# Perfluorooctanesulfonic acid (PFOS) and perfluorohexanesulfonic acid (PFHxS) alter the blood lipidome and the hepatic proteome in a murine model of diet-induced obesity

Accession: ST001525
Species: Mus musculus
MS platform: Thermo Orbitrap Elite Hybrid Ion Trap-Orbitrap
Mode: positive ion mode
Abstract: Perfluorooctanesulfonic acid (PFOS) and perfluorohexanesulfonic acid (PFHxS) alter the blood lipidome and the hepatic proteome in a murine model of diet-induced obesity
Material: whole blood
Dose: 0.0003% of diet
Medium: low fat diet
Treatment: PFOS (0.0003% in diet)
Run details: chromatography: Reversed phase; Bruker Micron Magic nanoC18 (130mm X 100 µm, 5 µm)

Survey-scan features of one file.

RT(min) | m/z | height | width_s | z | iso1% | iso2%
50.26 | 507.101 | 5.2e5 | 41 | 1 | 23 | 5
50.26 | 563.074 | 4.9e5 | 45 | 1 | 46 | 31
50.26 | 855.205 | 4.8e5 | 25 | 1 | 63 | 49
50.26 | 1185.306 | 4.8e5 | 38 | 1 | 114 | -
50.26 | 1151.279 | 4.4e5 | 22 | 1 | 113 | 102
50.26 | 924.268 | 4.3e5 | 21 | 1 | 85 | 64
50.26 | 651.144 | 3.8e5 | 22 | 1 | 47 | 34
50.26 | 521.118 | 3.5e5 | 22 | 1 | 34 | 21
50.26 | 601.178 | 3.4e5 | 30 | 1 | 36 | 19
50.26 | 531.407 | 3.3e5 | 61 | 1 | 30 | 7
50.26 | 998.287 | 3.0e5 | 21 | 1 | 90 | 79
50.26 | 797.160 | 2.9e5 | 21 | 1 | 60 | 54
50.26 | 579.107 | 2.8e5 | 25 | 1 | 39 | 27
50.26 | 1077.261 | 2.7e5 | 22 | 1 | 94 | 75
50.26 | 491.053 | 2.6e5 | 109 | 1 | 30 | 11
50.26 | 637.092 | 2.5e5 | 22 | 1 | 54 | 37
50.26 | 653.124 | 2.3e5 | 22 | 1 | 44 | 30
50.26 | 906.258 | 2.2e5 | 18 | 1 | 69 | 58
50.26 | 799.180 | 2.0e5 | 22 | 1 | 71 | 48
50.26 | 1146.324 | 1.9e5 | 21 | 1 | 112 | 100
50.26 | 536.165 | 1.9e5 | 22 | 1 | 40 | 22
50.26 | 447.100 | 1.8e5 | 29 | 1 | 36 | 23
50.26 | 470.099 | 1.8e5 | 61 | - | - | -
50.26 | 850.249 | 1.8e5 | 25 | 1 | 71 | 60
50.26 | 707.168 | 1.6e5 | 25 | 1 | 64 | 41
50.26 | 931.202 | 1.5e5 | 21 | 1 | 93 | 75
50.26 | 373.080 | 1.5e5 | 45 | - | - | -
50.26 | 667.175 | 1.4e5 | 22 | 1 | 61 | 41
50.26 | 837.194 | 1.4e5 | 21 | 1 | 75 | 65
50.26 | 553.389 | 1.4e5 | 25 | 1 | 30 | -
50.26 | 549.022 | 1.3e5 | 69 | 1 | 42 | 24
50.26 | 1073.306 | 1.2e5 | 21 | 1 | 69 | 51
50.26 | 389.111 | 1.2e5 | 25 | 1 | 15 | 19
50.26 | 841.153 | 1.2e5 | 25 | 1 | 60 | 44
50.26 | 1072.305 | 1.0e5 | 21 | - | - | -
50.26 | 506.088 | 1.0e5 | 26 | - | - | -
50.26 | 860.324 | 9.5e4 | 18 | 1 | 56 | 56
50.26 | 711.111 | 9.2e4 | 33 | 1 | 63 | 40
50.26 | 1220.343 | 9.1e4 | 18 | 1 | 109 | -
50.26 | 645.203 | 8.3e4 | 25 | 1 | 44 | 33
50.26 | 624.199 | 8.2e4 | 18 | 1 | 44 | 40
50.26 | 766.160 | 8.1e4 | 18 | 1 | 33 | 31
50.26 | 691.136 | 7.9e4 | 25 | 1 | 56 | 43
50.26 | 911.213 | 7.9e4 | 22 | 1 | 78 | 60
50.26 | 767.137 | 7.7e4 | 25 | 1 | 74 | 50
50.26 | 507.084 | 7.4e4 | 25 | 1 | 44 | -
50.26 | 751.194 | 7.2e4 | 18 | 1 | 54 | 49
50.26 | 433.047 | 6.9e4 | 26 | - | - | -
50.26 | 623.040 | 6.8e4 | 37 | 1 | 42 | -
50.26 | 805.166 | 6.6e4 | 25 | - | - | -
50.26 | 471.095 | 6.3e4 | 53 | - | - | -
50.26 | 1128.314 | 5.9e4 | 21 | 1 | 101 | 93
50.26 | 765.154 | 5.8e4 | 29 | - | - | -
50.26 | 432.068 | 5.8e4 | 17 | - | - | -
50.26 | 727.144 | 5.5e4 | 22 | - | - | -
50.26 | 684.202 | 5.5e4 | 18 | - | - | -
50.26 | 639.628 | 5.4e4 | 34 | 1 | 51 | -
50.26 | 765.213 | 5.4e4 | 18 | 1 | 65 | 61
50.26 | 478.190 | 5.2e4 | 73 | 1 | 33 | -
50.26 | 565.054 | 5.1e4 | 25 | - | - | -
50.26 | 804.262 | 5.0e4 | 14 | 1 | 82 | -
50.26 | 565.566 | 5.0e4 | 66 | 2 | 99 | -
50.26 | 795.219 | 4.9e4 | 21 | 1 | 72 | -
50.26 | 913.192 | 4.6e4 | 25 | - | - | -
50.26 | 483.076 | 4.5e4 | 30 | - | - | -
50.26 | 817.256 | 4.4e4 | 22 | - | - | -
50.26 | 702.212 | 4.4e4 | 18 | - | - | -
50.26 | 914.192 | 4.4e4 | 18 | 1 | 57 | -
50.26 | 669.155 | 4.2e4 | 22 | 1 | 65 | -
50.26 | 647.164 | 4.2e4 | 21 | 1 | 46 | -
50.26 | 728.143 | 4.2e4 | 45 | - | - | -
50.26 | 652.194 | 4.1e4 | 14 | - | - | -
50.26 | 767.173 | 4.1e4 | 30 | - | - | -
50.26 | 1022.238 | 3.9e4 | 18 | 1 | 99 | -
50.26 | 639.071 | 3.8e4 | 22 | - | - | -
50.26 | 603.139 | 3.8e4 | 30 | 1 | 49 | -
50.26 | 697.059 | 3.6e4 | 22 | 1 | 69 | -
50.26 | 989.189 | 3.5e4 | 25 | 1 | 97 | 85
50.26 | 1134.269 | 3.3e4 | 29 | - | - | -
50.26 | 653.195 | 3.3e4 | 26 | - | - | -
50.26 | 764.640 | 3.2e4 | 22 | - | - | -
50.26 | 1296.362 | 3.2e4 | 29 | 1 | 73 | -
50.26 | 640.072 | 3.1e4 | 18 | - | - | -
50.26 | 713.091 | 3.1e4 | 25 | - | - | -
50.26 | 375.077 | 3.0e4 | 41 | - | - | -
50.26 | 1294.363 | 3.0e4 | 21 | - | - | -
50.26 | 689.230 | 2.8e4 | 18 | - | - | -
50.26 | 358.048 | 2.8e4 | 53 | - | - | -
50.26 | 814.630 | 2.8e4 | 45 | - | - | -
50.26 | 663.453 | 2.8e4 | 29 | - | - | -
50.26 | 950.197 | 2.7e4 | 29 | 1 | 72 | -
50.26 | 1054.295 | 2.7e4 | 21 | 1 | 97 | 89
50.26 | 980.277 | 2.7e4 | 29 | - | - | -
50.26 | 702.320 | 2.6e4 | 29 | - | - | -
50.26 | 806.567 | 2.6e4 | 79 | - | - | -
50.26 | 949.197 | 2.6e4 | 33 | - | - | -
50.26 | 917.161 | 2.4e4 | 17 | - | - | -
50.26 | 623.614 | 2.3e4 | 45 | - | - | -
50.26 | 487.075 | 2.3e4 | 41 | - | - | -
50.26 | 804.242 | 2.2e4 | 17 | - | - | -
50.26 | 579.534 | 2.2e4 | 41 | - | - | -
50.26 | 623.076 | 2.2e4 | 29 | - | - | -
50.26 | 559.132 | 2.2e4 | 33 | - | - | -
50.26 | 475.040 | 2.1e4 | 69 | - | - | -
50.26 | 1333.343 | 2.1e4 | 58 | - | - | -
50.26 | 539.243 | 2.0e4 | 37 | - | - | -
50.26 | 555.190 | 2.0e4 | 38 | - | - | -
50.26 | 442.011 | 2.0e4 | 18 | - | - | -
50.26 | 517.123 | 1.9e4 | 49 | - | - | -
50.26 | 435.079 | 1.6e4 | 81 | - | - | -
50.31 | 758.569 | 1.1e5 | 75 | 1 | 41 | -
50.31 | 801.160 | 1.0e5 | 25 | 1 | 46 | 109
50.31 | 783.570 | 8.3e4 | 79 | - | - | -
50.31 | 790.246 | 7.2e4 | 25 | - | - | -
50.31 | 789.618 | 7.1e4 | 38 | - | - | -
50.31 | 762.180 | 6.9e4 | 25 | 1 | 67 | 38
50.31 | 786.598 | 4.4e4 | 38 | 2 | 65 | -
50.31 | 788.520 | 4.4e4 | 38 | - | - | -
50.31 | 760.200 | 3.5e4 | 29 | - | - | -
50.31 | 571.168 | 3.3e4 | 29 | - | - | -
50.31 | 908.236 | 3.2e4 | 29 | - | - | -
50.31 | 926.246 | 3.2e4 | 17 | - | - | -
50.31 | 563.110 | 3.0e4 | 37 | - | - | -
50.31 | 792.243 | 3.0e4 | 22 | - | - | -
50.31 | 534.969 | 2.8e4 | 73 | - | - | -
50.31 | 768.554 | 2.8e4 | 34 | - | - | -
50.31 | 488.082 | 2.6e4 | 14 | - | - | -
50.31 | 434.086 | 2.5e4 | 37 | - | - | -
50.31 | 808.583 | 2.2e4 | 91 | - | - | -
50.31 | 1133.269 | 2.2e4 | 29 | - | - | -
50.31 | 593.597 | 2.1e4 | 65 | - | - | -
50.31 | 549.058 | 2.0e4 | 41 | - | - | -
50.31 | 471.135 | 1.8e4 | 77 | - | - | -
50.37 | 462.147 | 8.0e5 | 30 | 1 | 29 | 17
50.44 | 472.096 | 1.6e4 | 57 | - | - | -
50.49 | 617.154 | 4.8e4 | 56 | - | - | -
50.49 | 619.151 | 2.0e4 | 20 | - | - | -
50.76 | 352.340 | 6.7e5 | 58 | 1 | 17 | 2
50.98 | 760.584 | 2.0e5 | 42 | 1 | 37 | 8
50.98 | 782.567 | 1.8e5 | 80 | - | - | -
50.98 | 788.614 | 1.4e5 | 75 | - | - | -
50.98 | 734.569 | 8.6e4 | 80 | 1 | 46 | 8
50.98 | 784.583 | 3.1e4 | 46 | - | - | -
50.98 | 810.597 | 2.9e4 | 65 | 1 | 45 | -
50.98 | 804.548 | 2.7e4 | 33 | 1 | 37 | -
50.98 | 790.619 | 1.7e4 | 54 | - | - | -
50.98 | 756.550 | 1.6e4 | 33 | 1 | 44 | -
51.05 | 521.342 | 3.3e4 | 38 | - | - | -
51.05 | 542.320 | 1.8e4 | 38 | - | - | -
51.26 | 520.339 | 1.3e5 | 38 | - | - | -
51.26 | 568.338 | 4.1e4 | 38 | 1 | 31 | -
51.39 | 399.080 | 2.9e4 | 17 | 2 | 58 | -
51.64 | 376.395 | 1.6e4 | 96 | 1 | 31 | -
52.10 | 568.338 | 3.9e4 | 30 | 1 | 28 | 4
52.44 | 393.086 | 5.5e4 | 19 | 1 | 12 | -
52.44 | 471.130 | 1.8e4 | 22 | 1 | 18 | -
52.58 | 433.153 | 2.8e4 | 43 | 1 | 16 | -
52.63 | 451.164 | 3.7e5 | 43 | 1 | 19 | 2
52.63 | 473.146 | 1.9e5 | 40 | 1 | 15 | 2
52.63 | 476.313 | 2.7e4 | 33 | 1 | 20 | -
52.68 | 494.324 | 3.5e4 | 33 | 1 | 20 | -
52.78 | 395.102 | 1.3e5 | 77 | 1 | 13 | 1
52.78 | 489.111 | 2.6e4 | 35 | - | - | -
52.86 | 544.339 | 2.3e5 | 34 | 1 | 28 | 2
52.86 | 566.321 | 1.8e4 | 34 | 1 | 28 | -
52.90 | 526.329 | 1.1e5 | 31 | 1 | 23 | 2
52.92 | 478.329 | 2.1e4 | 56 | - | - | -
52.92 | 528.344 | 1.8e4 | 25 | 1 | 26 | 5
52.94 | 502.329 | 9.3e4 | 34 | 1 | 17 | 3
52.94 | 546.355 | 3.7e4 | 47 | 1 | 26 | 5
53.02 | 542.321 | 1.5e4 | 75 | - | - | -
53.23 | 776.232 | 6.5e5 | 95 | 1 | 73 | 63
53.23 | 780.228 | 6.4e4 | 75 | - | - | -
53.37 | 781.226 | 1.9e4 | 75 | 1 | 34 | 9
53.42 | 779.230 | 1.8e5 | 73 | - | - | -
